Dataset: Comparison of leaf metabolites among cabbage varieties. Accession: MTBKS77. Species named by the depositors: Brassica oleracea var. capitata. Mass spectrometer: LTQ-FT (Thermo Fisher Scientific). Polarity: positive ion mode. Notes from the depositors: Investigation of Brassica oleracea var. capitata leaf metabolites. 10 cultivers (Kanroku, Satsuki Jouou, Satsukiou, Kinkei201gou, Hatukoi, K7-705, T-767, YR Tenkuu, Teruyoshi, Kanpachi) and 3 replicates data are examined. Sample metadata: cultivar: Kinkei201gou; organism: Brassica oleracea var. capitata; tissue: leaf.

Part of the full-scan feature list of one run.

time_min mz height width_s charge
44.35 641.271 1.2e4 32 -
44.35 609.238 1.1e4 69 -
44.35 712.486 7.4e3 18 -
44.38 420.319 3.5e4 40 -
44.38 309.997 2.7e4 36 -
44.38 980.596 2.4e4 8 -
44.38 670.429 2.1e4 10 -
44.38 707.433 1.4e4 26 -
44.38 1123.532 1.1e4 16 -
44.38 703.456 8.3e3 10 -
44.41 327.271 2.1e4 26 -
44.41 776.499 1.8e4 56 -
44.41 1118.765 1.7e4 103 -
44.41 975.545 1.5e4 56 -
44.45 654.509 3.9e4 52 1
44.45 709.447 1.9e4 234 -
44.45 599.503 1.3e4 52 -
44.45 1102.638 1.1e4 20 -
44.45 379.046 9.4e3 20 -
44.48 960.574 2.4e4 52 -
44.48 718.547 1.7e4 40 -
44.48 1278.708 1.5e4 77 2
44.48 997.766 1.5e4 16 -
44.48 871.573 1.2e4 22 -
44.51 613.494 5.2e4 67 -
44.51 955.562 3.3e4 71 -
44.51 609.269 2.0e4 14 -
44.51 1279.710 2.0e4 12 -
44.51 937.531 1.6e4 65 -
44.51 686.456 1.0e4 18 -
44.51 613.518 9.3e3 24 -
44.51 775.466 9.1e3 22 -
44.55 775.497 2.7e4 75 -
44.55 468.441 1.9e4 10 -
44.55 1293.757 1.2e4 42 -
44.55 382.038 6.9e3 18 -
44.58 266.232 2.7e4 14 -
44.58 1119.769 1.5e4 22 -
44.58 1118.796 1.1e4 81 -
44.58 616.492 8.9e3 38 -
44.62 959.571 3.1e4 79 -
44.62 595.472 2.2e4 58 -
44.62 655.397 1.6e4 46 -
44.62 779.543 1.6e4 14 -
44.62 685.507 1.1e4 78 -
44.65 309.997 2.5e4 16 -
44.65 614.461 2.0e4 50 -
44.65 685.466 1.9e4 34 -
44.65 708.435 8.2e3 22 -
44.68 556.173 1.7e4 10 -
44.68 852.561 1.4e4 52 -
44.68 709.466 1.4e4 52 -
44.68 610.296 1.4e4 34 -
44.68 1007.642 7.6e3 31 -
44.68 376.052 7.3e3 29 -
44.72 782.552 1.3e4 18 -
44.72 683.465 1.1e4 42 -
44.72 253.086 1.0e4 38 -
44.75 381.035 4.3e4 33 -
44.75 892.543 1.9e4 14 -
44.75 776.524 1.8e4 16 -
44.75 1101.614 1.7e4 50 -
44.75 551.853 1.4e4 35 -
44.75 713.503 1.3e4 18 -
44.75 726.326 1.2e4 112 -
44.75 938.571 9.2e3 18 -
44.78 811.402 1.7e4 18 -
44.78 1139.569 1.0e4 23 -
44.78 672.468 7.8e3 38 -
44.81 308.000 3.3e4 27 -
44.81 235.165 8.9e3 21 -
44.85 597.488 3.5e4 573 -
44.85 309.998 2.8e4 38 -
44.85 596.475 1.0e4 19 -
44.85 1119.798 9.5e3 22 -
44.85 702.476 7.1e3 13 -
44.88 1120.657 9.8e3 60 -
44.91 541.615 1.1e4 15 -
44.91 824.544 9.8e3 17 -
44.91 1125.610 9.0e3 27 -
44.91 959.511 6.5e3 14 -
44.94 266.232 3.0e4 49 -
44.94 463.131 3.0e4 94 -
44.94 848.517 2.4e4 11 1
44.94 738.508 2.1e4 101 -
44.94 327.271 2.1e4 29 -
44.94 378.018 1.4e4 17 -
44.94 810.437 1.2e4 37 -
44.97 376.022 2.0e4 21 -
44.97 614.472 8.8e3 39 -
44.97 716.585 7.8e3 13 -
45.00 380.026 1.9e4 17 -
45.00 641.271 1.2e4 24 -
45.04 1134.746 1.4e4 102 -
45.04 726.470 9.9e3 32 -
45.07 712.500 4.6e4 485 -
45.07 381.035 4.0e4 15 -
45.07 541.281 2.7e4 28 -
45.07 1121.734 1.7e4 19 -
45.07 1319.766 1.3e4 19 -
